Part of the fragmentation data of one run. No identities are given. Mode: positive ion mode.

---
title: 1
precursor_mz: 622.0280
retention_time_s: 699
mz_values: [622.0305, 619.3653, 284.8135, 620.3643, 179.1406, 189.1280, 248.9205, 487.6929, 475.9360, 515.3182, 543.6881, 291.2335, 573.3821, 87.0462, 540.0103, 497.2387, 575.3876, 619.2633, 107.0307, 242.2361, 452.7340, 181.8744]
intensity_values: [100, 69, 24, 23, 11, 10, 10, 10, 9, 9, 9, 9, 8, 8, 8, 8, 8, 8, 7, 7, 7, 7]

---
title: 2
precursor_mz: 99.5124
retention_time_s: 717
mz_values: [97.0103, 97.0431, 98.0062, 88.0050]
intensity_values: [100, 17, 14, 11]

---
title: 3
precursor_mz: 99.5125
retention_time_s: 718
mz_values: [97.0101, 98.0099, 88.0021, 96.0063, 87.9844]
intensity_values: [100, 18, 14, 11, 9]

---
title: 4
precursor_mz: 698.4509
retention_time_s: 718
mz_values: [698.4530, 695.9780, 696.4753, 87.0441, 159.1379, 652.4526, 432.7941, 652.9501, 696.8152, 237.1248, 676.4443, 601.7280, 694.9835, 629.8798, 233.1681, 515.3253, 673.6453, 319.2115, 675.9398, 139.0714, 175.1406, 188.0678]
intensity_values: [100, 22, 19, 8, 2, 2, 2, 2, 2, 1, 1, 1, 1, 1, 1, 1, 1, 1, 1, 1, 1, 1]

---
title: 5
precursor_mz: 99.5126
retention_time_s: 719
mz_values: [99.5109, 97.0098, 88.0050, 90.5114]
intensity_values: [100, 59, 45, 11]

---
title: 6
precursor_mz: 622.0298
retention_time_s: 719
mz_values: [622.0314, 620.3750, 619.3438, 619.3842, 618.9139, 331.9456, 620.2944, 265.8507, 284.8192, 583.7064, 411.9864, 87.0398, 286.7839, 436.4946, 488.7701, 158.9685, 204.9726, 288.8098, 184.8839, 183.0282, 327.2437, 355.8026]
intensity_values: [100, 37, 34, 28, 21, 14, 14, 12, 10, 10, 9, 9, 9, 9, 9, 8, 8, 8, 8, 7, 7, 7]

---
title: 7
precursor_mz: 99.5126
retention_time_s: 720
mz_values: [97.0107, 99.5134, 97.5261, 98.0075]
intensity_values: [100, 77, 19, 10]

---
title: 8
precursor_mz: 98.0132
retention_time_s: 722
mz_values: [88.0060, 87.0067, 92.9513]
intensity_values: [100, 94, 67]

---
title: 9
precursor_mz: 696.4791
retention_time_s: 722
mz_values: [87.0440, 190.9012, 693.4954, 267.1945, 291.2154, 358.8128, 386.7948, 203.1382, 258.1316, 184.0509, 157.1001, 346.2261, 692.1241, 694.4867, 261.1756, 391.7378, 602.8937, 690.4470, 444.8180, 218.0960, 479.3140, 675.4451]
intensity_values: [100, 38, 32, 31, 29, 27, 27, 23, 22, 20, 20, 20, 20, 19, 17, 17, 17, 17, 17, 16, 16, 16]

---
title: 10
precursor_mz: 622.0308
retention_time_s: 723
mz_values: [622.0319, 618.4160, 619.3683, 620.3896, 452.7324, 174.0784, 619.4160, 195.1501, 351.9590, 574.6058, 618.9180, 451.0676, 184.9031, 561.6611, 553.3505, 300.9415, 223.0984, 250.9927, 206.1353, 476.6880, 247.9395, 284.8058]
intensity_values: [100, 33, 22, 20, 14, 12, 12, 12, 11, 11, 11, 10, 10, 9, 9, 8, 8, 8, 8, 8, 8, 8]

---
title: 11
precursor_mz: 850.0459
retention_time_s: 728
mz_values: [807.9941, 850.0453, 675.9847, 809.0211, 655.9945, 809.9934, 411.9442, 805.5227, 543.9588, 175.9886, 233.9802, 469.9662, 569.5902, 431.9417, 735.4367, 247.9314, 448.7275, 808.4019, 147.9120, 305.1563, 615.5961, 800.7391]
intensity_values: [100, 35, 15, 11, 9, 8, 7, 6, 6, 5, 5, 5, 5, 5, 5, 5, 5, 5, 5, 5, 5, 4]

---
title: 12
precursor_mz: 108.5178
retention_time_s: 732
mz_values: [108.5176, 98.0086, 80.9398]
intensity_values: [100, 14, 10]

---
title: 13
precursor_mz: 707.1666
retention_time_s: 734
mz_values: [707.1697, 87.0446, 663.4554, 705.4469, 607.3915, 349.2603, 495.2738, 189.1338, 203.1282, 703.8076, 664.4615, 184.0730, 439.1967, 704.4567, 286.0144, 223.0667, 357.0765, 705.0476, 579.9818, 160.1259, 173.1194, 175.1313]
intensity_values: [100, 40, 16, 12, 11, 10, 10, 9, 9, 8, 8, 7, 7, 7, 6, 6, 6, 5, 5, 5, 5, 5]

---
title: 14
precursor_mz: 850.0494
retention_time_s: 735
mz_values: [808.0011, 850.0462, 809.0182, 184.8920, 675.9767, 184.0789, 155.9263, 807.9082, 444.7472, 380.7565, 565.4210, 191.9041, 508.6925, 451.9549, 175.9875, 245.9406, 302.2073, 590.6408, 612.3994, 847.5469, 371.0831, 581.9774]
intensity_values: [100, 47, 34, 13, 13, 10, 9, 8, 8, 8, 7, 7, 7, 7, 6, 6, 6, 6, 6, 6, 6, 6]

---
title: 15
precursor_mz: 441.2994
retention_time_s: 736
mz_values: [441.2973, 352.6802, 353.6811, 389.7159, 390.7133, 162.9116, 315.1594, 345.8510, 390.2194, 439.4689, 324.6568, 439.3500, 391.7215, 439.2786, 325.1543, 244.8465, 179.9771, 184.8309, 185.0770, 380.1793, 403.1984, 248.0669]
intensity_values: [100, 44, 30, 27, 22, 18, 18, 17, 15, 14, 12, 12, 12, 12, 11, 11, 10, 10, 10, 10, 10, 9]

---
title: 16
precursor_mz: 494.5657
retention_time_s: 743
mz_values: [494.5670, 272.2974, 244.2709, 284.8255, 381.7262, 492.5436, 190.9035, 117.9662, 470.7714, 491.3041, 231.9219, 482.5334, 115.9747, 290.7920, 303.0053, 312.8352, 492.8400, 492.4179, 123.1116, 491.4293, 80.9463, 162.9147]
intensity_values: [100, 14, 13, 8, 7, 7, 7, 6, 6, 6, 5, 5, 5, 5, 5, 5, 5, 5, 4, 4, 4, 4]

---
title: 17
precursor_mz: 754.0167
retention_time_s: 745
mz_values: [754.0179, 87.0438, 751.5361, 203.1309, 733.9861, 733.4824, 752.0362, 258.1627, 711.9816, 704.9785, 734.4919, 341.1977, 145.0844, 287.1949, 675.9455, 734.9825, 284.8192, 387.2466, 101.0959, 190.9011, 457.2710, 118.9861]
intensity_values: [100, 26, 19, 16, 16, 15, 13, 8, 8, 7, 7, 7, 6, 6, 6, 5, 5, 4, 4, 4, 4, 4]

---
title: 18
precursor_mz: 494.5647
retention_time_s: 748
mz_values: [494.5669, 492.5658, 134.1792, 242.2811, 272.2906, 244.2578, 117.9579, 440.6824, 284.8095, 285.8187, 396.7237, 452.7307, 190.9784, 245.2705, 282.2718, 282.8042, 423.7355, 485.3537, 492.3056, 492.5335, 252.0410, 315.9817]
intensity_values: [100, 9, 7, 6, 6, 6, 5, 5, 5, 4, 4, 4, 4, 4, 4, 4, 4, 4, 4, 4, 4, 4]

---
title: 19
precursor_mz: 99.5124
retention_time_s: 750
mz_values: [97.0098, 78.9995, 88.0023, 96.9434, 83.0833]
intensity_values: [100, 55, 41, 32, 29]

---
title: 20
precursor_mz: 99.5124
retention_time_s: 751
mz_values: [97.0094, 98.0057, 97.1244, 88.0016]
intensity_values: [100, 24, 12, 7]

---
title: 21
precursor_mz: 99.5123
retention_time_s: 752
mz_values: [97.0092, 88.0045, 92.9562]
intensity_values: [100, 34, 16]

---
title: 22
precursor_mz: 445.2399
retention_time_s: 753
mz_values: [353.1776, 354.1796, 443.3289, 354.6740, 80.9509, 133.0883, 352.6824, 218.0392, 353.6696, 390.7141, 442.3130, 278.7597, 355.6511, 277.1252, 143.0135, 205.8844, 107.9653, 367.1679, 390.1548, 118.9771, 391.2195, 401.7070]
intensity_values: [100, 78, 54, 46, 43, 34, 33, 32, 31, 30, 30, 29, 29, 28, 27, 27, 26, 26, 26, 24, 23, 23]

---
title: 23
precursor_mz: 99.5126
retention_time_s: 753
mz_values: [99.5133, 97.0101, 88.0027, 89.2191, 97.5062, 77.7830]
intensity_values: [100, 81, 41, 18, 14, 11]

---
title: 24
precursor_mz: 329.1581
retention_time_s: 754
mz_values: [329.1579, 283.1502, 263.8896, 286.9120, 281.8986, 162.9075, 163.0617, 258.9068, 253.9047, 317.1974, 270.2761, 264.9023, 265.8927, 287.3307, 246.8774, 239.1122, 258.8690, 327.1555, 154.8278, 245.8818, 296.1841, 282.9042]
intensity_values: [100, 29, 25, 17, 14, 14, 13, 12, 12, 11, 9, 9, 9, 9, 8, 8, 7, 7, 7, 7, 7, 6]

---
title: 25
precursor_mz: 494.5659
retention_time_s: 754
mz_values: [494.5665, 272.2962, 244.2593, 162.9046, 470.8170, 492.5142, 200.1217, 239.1127, 283.2890, 230.9667, 491.9799, 453.8292, 257.8533, 186.8931, 171.0033, 267.0623, 389.7738, 111.1177, 252.9629, 450.2241, 455.3115, 464.7641]
intensity_values: [100, 8, 7, 5, 5, 5, 5, 4, 4, 4, 4, 4, 4, 4, 4, 4, 4, 3, 3, 3, 3, 3]

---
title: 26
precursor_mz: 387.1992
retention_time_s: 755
mz_values: [387.1978, 385.2550, 341.2031, 184.8924, 123.1123, 381.7920, 119.9754, 203.9103, 334.1680, 363.8224, 385.1754, 115.9621, 182.9785, 188.9743, 379.8286, 216.9238, 249.2621, 318.7608, 381.8349, 158.9644, 160.9129, 283.1497]
intensity_values: [100, 75, 12, 10, 9, 7, 7, 7, 7, 7, 7, 6, 6, 6, 6, 6, 6, 6, 6, 5, 5, 5]

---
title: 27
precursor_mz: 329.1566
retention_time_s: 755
mz_values: [329.1580, 162.9080, 263.8890, 283.1440, 248.9136, 212.8827, 218.1184, 284.8900, 147.1149, 295.6808, 158.9642, 241.9774, 270.0470, 304.9176, 117.9597, 243.8671, 281.9053, 283.8956, 304.6927, 135.9660, 327.1670, 222.8612]
intensity_values: [100, 31, 27, 17, 15, 14, 12, 12, 11, 11, 11, 11, 11, 11, 10, 10, 10, 10, 10, 10, 10, 10]

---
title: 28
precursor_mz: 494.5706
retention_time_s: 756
mz_values: [494.5662, 244.2605, 272.2886, 492.5462, 192.1864, 332.9943, 436.0188, 400.0996, 335.9355, 223.0666, 282.2820, 284.7718, 416.1358, 467.7247, 239.2495, 489.8132, 491.2715, 101.0321, 211.2101, 431.3159, 181.9824, 309.1091]
intensity_values: [100, 7, 7, 7, 5, 5, 5, 5, 4, 4, 4, 4, 4, 4, 4, 4, 4, 3, 3, 3, 3, 3]

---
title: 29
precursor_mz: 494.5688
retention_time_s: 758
mz_values: [494.5646, 272.2954, 162.9068, 158.9645, 492.5482, 244.2640, 184.8924, 252.8728, 336.8229, 147.1364, 190.8995, 115.9655, 82.9311, 205.0511, 96.9162, 193.0148, 193.0459, 207.1186, 244.8646, 305.1302, 244.1266, 437.2182]
intensity_values: [100, 12, 8, 7, 6, 6, 4, 4, 3, 3, 3, 3, 3, 3, 2, 2, 2, 2, 2, 2, 2, 2]

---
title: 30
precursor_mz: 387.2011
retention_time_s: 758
mz_values: [387.1992, 385.2593, 341.1819, 252.8738, 317.8587, 329.1606, 319.9951, 328.8118, 320.9346, 162.9023, 318.8334, 299.1506, 342.7764, 97.8581, 180.9885, 99.0676, 80.9477, 184.8905, 238.8712, 284.1599, 339.3286, 161.0063]
intensity_values: [100, 80, 14, 12, 11, 11, 10, 10, 9, 9, 9, 8, 8, 7, 7, 7, 6, 6, 6, 6, 6, 5]

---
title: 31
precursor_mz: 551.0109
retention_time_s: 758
mz_values: [536.9999, 80.9466, 295.2766, 537.9651, 484.8082, 414.8309, 298.3556, 522.4453, 279.2863, 539.5059, 253.1359, 538.4800, 269.2128, 446.7207, 528.4925, 299.9285, 424.9849, 87.0471, 166.0278, 198.9939, 548.5348, 453.9811]
intensity_values: [100, 45, 22, 22, 22, 21, 19, 19, 18, 18, 17, 17, 17, 17, 17, 16, 16, 16, 16, 16, 16, 15]

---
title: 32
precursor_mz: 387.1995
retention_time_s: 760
mz_values: [387.1988, 385.2581, 385.2874, 80.9478, 341.1963, 284.8092, 143.0157, 158.9603, 208.9884, 295.1802, 162.9104, 356.8877, 328.8162, 244.1331, 261.0800, 284.1762, 366.7624, 344.7659, 329.9839, 367.2670, 133.9314, 303.3084]
intensity_values: [100, 43, 27, 13, 12, 11, 11, 11, 10, 9, 9, 9, 8, 8, 7, 7, 7, 7, 7, 6, 6, 6]

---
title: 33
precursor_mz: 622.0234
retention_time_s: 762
mz_values: [619.3653, 190.9023, 620.3887, 574.3545, 573.3695, 164.0097, 216.9752, 402.6660, 302.8246, 342.0062, 619.4538, 181.0865, 190.8409, 203.0642, 233.1691, 303.8278, 203.1295, 558.0151, 180.9172, 527.3491, 133.9673, 177.1152]
intensity_values: [100, 36, 33, 27, 23, 17, 17, 17, 17, 16, 16, 16, 16, 15, 15, 15, 14, 14, 13, 13, 13, 13]

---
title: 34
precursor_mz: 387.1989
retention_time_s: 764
mz_values: [387.2003, 385.2505, 82.9452, 80.9482, 342.7693, 137.0386, 218.9238, 274.8890, 370.2737, 159.1161, 80.9360, 135.0477, 140.9828, 158.9617, 197.0836, 363.0184, 385.3449, 135.9718, 228.8927, 325.7182, 363.0793, 244.8459]
intensity_values: [100, 43, 17, 13, 12, 10, 10, 9, 8, 8, 8, 7, 7, 7, 6, 6, 6, 6, 6, 6, 6, 5]

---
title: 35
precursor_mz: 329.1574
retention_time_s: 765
mz_values: [329.1573, 281.8985, 245.8815, 235.9018, 280.9113, 240.8591, 263.8893, 284.8087, 291.2988, 326.3600, 116.8761, 193.8713, 327.2081, 303.9848, 162.9057, 188.9849, 212.0267, 249.2679, 90.9750, 158.9647, 222.8730, 265.8800]
intensity_values: [100, 31, 16, 14, 14, 13, 13, 12, 12, 12, 11, 10, 10, 10, 10, 9, 9, 9, 9, 9, 9, 9]

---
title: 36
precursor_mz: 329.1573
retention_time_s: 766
mz_values: [329.1603, 263.8882, 80.9507, 281.9000, 280.9050, 294.1921, 160.9148, 282.8373, 235.9060, 284.8132, 295.6805, 136.0935, 307.1854, 327.2848, 171.0149, 238.8894, 258.8843, 217.8850, 212.8790, 234.9094, 162.9150, 296.6801]
intensity_values: [100, 33, 22, 16, 15, 15, 13, 13, 12, 12, 12, 11, 11, 11, 11, 10, 10, 10, 9, 9, 9, 9]

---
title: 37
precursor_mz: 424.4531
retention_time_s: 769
mz_values: [424.4532, 200.1977, 284.2965, 288.8038, 282.8333, 195.1247, 298.8604, 406.3174, 286.8418, 379.3020, 381.7803, 384.0268, 115.9641, 334.1430, 264.2581, 242.2566, 190.9018, 400.7743, 140.9824, 176.9311, 360.7791, 285.8157]
intensity_values: [100, 6, 6, 5, 5, 5, 5, 4, 4, 4, 4, 4, 4, 3, 3, 3, 3, 3, 3, 3, 3, 2]

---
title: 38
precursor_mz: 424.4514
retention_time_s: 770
mz_values: [424.4525, 200.1983, 256.2574, 371.7756, 80.9461, 87.0360, 90.9780, 371.8313, 320.8397, 223.0655, 289.8523, 343.7781, 369.0739, 310.8103, 223.1135, 372.1493, 382.7906, 228.9474, 377.2257, 230.9960, 360.7938, 184.8600]
intensity_values: [100, 5, 5, 5, 5, 4, 4, 4, 4, 4, 4, 3, 3, 3, 3, 3, 3, 3, 3, 3, 3, 3]

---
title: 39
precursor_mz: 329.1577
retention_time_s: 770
mz_values: [329.1595, 263.8884, 262.8988, 235.8990, 147.0055, 158.9669, 281.9003, 162.9025, 253.9116, 280.9036, 109.1001, 327.3889, 210.9075, 230.8777, 90.9746, 227.0662, 245.8796, 265.8880, 283.1516, 163.9129, 240.8700, 311.2177]
intensity_values: [100, 34, 23, 19, 17, 15, 15, 14, 11, 11, 11, 11, 11, 11, 10, 10, 10, 10, 10, 9, 9, 8]

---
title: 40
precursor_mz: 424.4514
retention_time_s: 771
mz_values: [424.4517, 245.0758, 285.8076, 326.8151, 360.7920, 200.1939, 357.8126, 367.0472, 284.8139, 320.2721, 320.8643, 377.8339, 214.2135, 242.2519, 422.3907, 199.8305, 312.3281, 393.1637, 351.8273, 101.0578, 228.2368, 286.9720]
intensity_values: [100, 4, 4, 3, 3, 3, 3, 3, 3, 3, 3, 3, 3, 2, 2, 2, 2, 2, 2, 2, 2, 2]

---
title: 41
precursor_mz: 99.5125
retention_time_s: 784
mz_values: [97.0104, 88.0012, 97.1099, 78.9997, 97.0573, 98.0086]
intensity_values: [100, 25, 12, 10, 10, 9]

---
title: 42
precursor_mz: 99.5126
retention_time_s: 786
mz_values: [97.0101, 88.0045, 88.9978, 97.0512, 97.0895]
intensity_values: [100, 8, 8, 6, 5]

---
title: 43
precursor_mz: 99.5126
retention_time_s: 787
mz_values: [97.0100, 88.0039, 97.1141, 96.8785, 74.9380]
intensity_values: [100, 46, 7, 6, 5]

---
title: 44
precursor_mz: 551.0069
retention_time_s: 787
mz_values: [528.4968, 536.9990, 528.9938, 115.9640, 527.9914, 300.8411, 538.0083, 416.7885, 138.9778, 282.8882, 539.5104, 184.8878, 244.0510, 539.9978, 258.1601, 384.7376, 449.6939, 490.7180, 526.4980, 322.8033, 456.8149, 292.8859]
intensity_values: [100, 42, 39, 26, 26, 23, 20, 18, 16, 16, 16, 15, 15, 15, 15, 14, 14, 14, 14, 14, 13, 13]

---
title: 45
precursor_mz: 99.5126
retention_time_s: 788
mz_values: [97.0092, 84.9967, 78.9975, 98.0066]
intensity_values: [100, 12, 11, 11]

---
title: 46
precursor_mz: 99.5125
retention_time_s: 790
mz_values: [97.0095, 98.0082, 88.0035, 96.9843, 79.9971, 87.0040, 90.0017, 88.9961, 96.8587, 92.9493, 74.9353]
intensity_values: [100, 40, 32, 9, 8, 8, 8, 6, 6, 5, 3]

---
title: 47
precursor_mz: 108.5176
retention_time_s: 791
mz_values: [98.0126, 97.0098, 79.0025, 88.0023]
intensity_values: [100, 47, 18, 9]

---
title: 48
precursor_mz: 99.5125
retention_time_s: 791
mz_values: [97.0100, 88.0031, 78.9995, 98.0061, 83.9968, 91.9637, 93.9556]
intensity_values: [100, 35, 13, 9, 4, 3, 3]

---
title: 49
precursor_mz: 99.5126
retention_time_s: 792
mz_values: [97.0097, 88.0046, 98.0084, 92.9499, 89.0004, 93.9495, 89.9999, 74.9363]
intensity_values: [100, 28, 13, 3, 3, 2, 2, 2]

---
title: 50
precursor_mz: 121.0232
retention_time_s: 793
mz_values: [109.0164, 118.0229, 119.0195, 96.9406, 110.0126, 116.9727, 114.9821, 88.0079, 80.9459, 78.9213, 98.0084, 111.0226, 118.9688, 79.9321, 99.9466]
intensity_values: [100, 48, 30, 27, 18, 18, 18, 15, 11, 11, 11, 10, 9, 6, 5]

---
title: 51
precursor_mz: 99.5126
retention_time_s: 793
mz_values: [97.0102, 88.0047, 98.0076, 94.9450, 92.9502, 79.0022, 96.9825, 91.0088, 93.0005, 89.0288, 88.9949, 97.9380]
intensity_values: [100, 55, 18, 3, 3, 3, 3, 3, 3, 3, 2, 2]

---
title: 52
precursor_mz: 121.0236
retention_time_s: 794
mz_values: [118.0209, 109.0146, 97.0101, 110.0173, 114.9811, 100.0132, 121.0237, 111.0099, 117.9970, 94.9443, 118.9691, 116.9780, 117.9621, 78.9276, 96.9397]
intensity_values: [100, 30, 23, 19, 15, 11, 11, 10, 10, 9, 9, 8, 8, 7, 6]

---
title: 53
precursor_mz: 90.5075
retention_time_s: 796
mz_values: [88.0231, 88.0045, 87.0024, 78.0002, 88.9993, 84.9442]
intensity_values: [100, 70, 32, 20, 19, 12]

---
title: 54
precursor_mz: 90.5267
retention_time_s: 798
mz_values: [88.0226, 87.0042, 79.0181, 88.0044, 89.0019, 78.0010]
intensity_values: [100, 97, 48, 35, 30, 18]

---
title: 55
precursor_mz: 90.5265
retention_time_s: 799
mz_values: [87.0065, 88.0230, 79.0186, 86.0216]
intensity_values: [100, 89, 50, 38]

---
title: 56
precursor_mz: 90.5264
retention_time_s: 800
mz_values: [87.0046, 88.0218, 79.0184, 86.0185, 78.9949, 80.0173, 89.0020, 81.9323]
intensity_values: [100, 98, 71, 50, 48, 23, 20, 9]

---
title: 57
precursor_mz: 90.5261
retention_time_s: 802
mz_values: [88.0239, 87.0028, 88.0066, 77.0132, 79.0192]
intensity_values: [100, 50, 31, 17, 15]

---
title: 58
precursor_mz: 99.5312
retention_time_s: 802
mz_values: [97.0089, 96.0101, 88.0035, 87.0049, 98.0070, 90.9463, 97.0284, 95.0271, 78.9990, 88.0250, 79.0179, 89.0031, 92.9954, 92.9441]
intensity_values: [100, 59, 55, 43, 34, 21, 17, 14, 13, 12, 10, 10, 10, 9]

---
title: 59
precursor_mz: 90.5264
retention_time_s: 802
mz_values: [88.0236, 86.0185, 87.0033, 79.0184, 88.0048, 77.0104, 84.9996]
intensity_values: [100, 71, 64, 44, 32, 17, 16]

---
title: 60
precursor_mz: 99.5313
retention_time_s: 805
mz_values: [96.0095, 97.0095, 87.0053, 88.0053, 97.0254, 88.0238, 79.0176, 89.0313, 91.0112, 98.0054, 97.0897, 89.0024]
intensity_values: [100, 83, 54, 26, 25, 18, 15, 12, 12, 12, 11, 10]

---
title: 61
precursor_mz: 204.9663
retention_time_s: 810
mz_values: [163.0024, 181.0123, 186.9563, 195.9809, 172.1604, 146.9494, 175.9937, 177.9715, 180.9748, 181.1004, 182.9837, 148.0847, 151.0431, 150.0023, 195.1119, 101.9851, 164.0909, 138.9846, 144.9966, 157.9015, 167.0048, 180.0163]
intensity_values: [100, 77, 34, 26, 15, 14, 14, 14, 14, 13, 13, 11, 11, 11, 11, 10, 10, 8, 8, 8, 8, 8]

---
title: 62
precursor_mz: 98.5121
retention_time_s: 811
mz_values: [96.0096, 87.0050, 95.0117, 96.9400, 88.0059, 88.0298, 90.9532]
intensity_values: [100, 33, 8, 7, 7, 7, 7]

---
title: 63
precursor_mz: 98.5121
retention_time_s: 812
mz_values: [87.0044, 96.0095, 97.0092, 95.9833, 77.9980, 85.9997, 87.9975, 80.0350, 95.0319, 90.9495]
intensity_values: [100, 82, 50, 20, 18, 17, 16, 15, 12, 8]

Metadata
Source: Mus musculus
Mass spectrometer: Bruker impact HD (Q-TOF)
Preparation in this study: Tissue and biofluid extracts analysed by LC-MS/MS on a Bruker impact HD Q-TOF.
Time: embryonic day 17.5
Treatment: poly(I:C) (maternal immune stimulation)
Material: urine
Data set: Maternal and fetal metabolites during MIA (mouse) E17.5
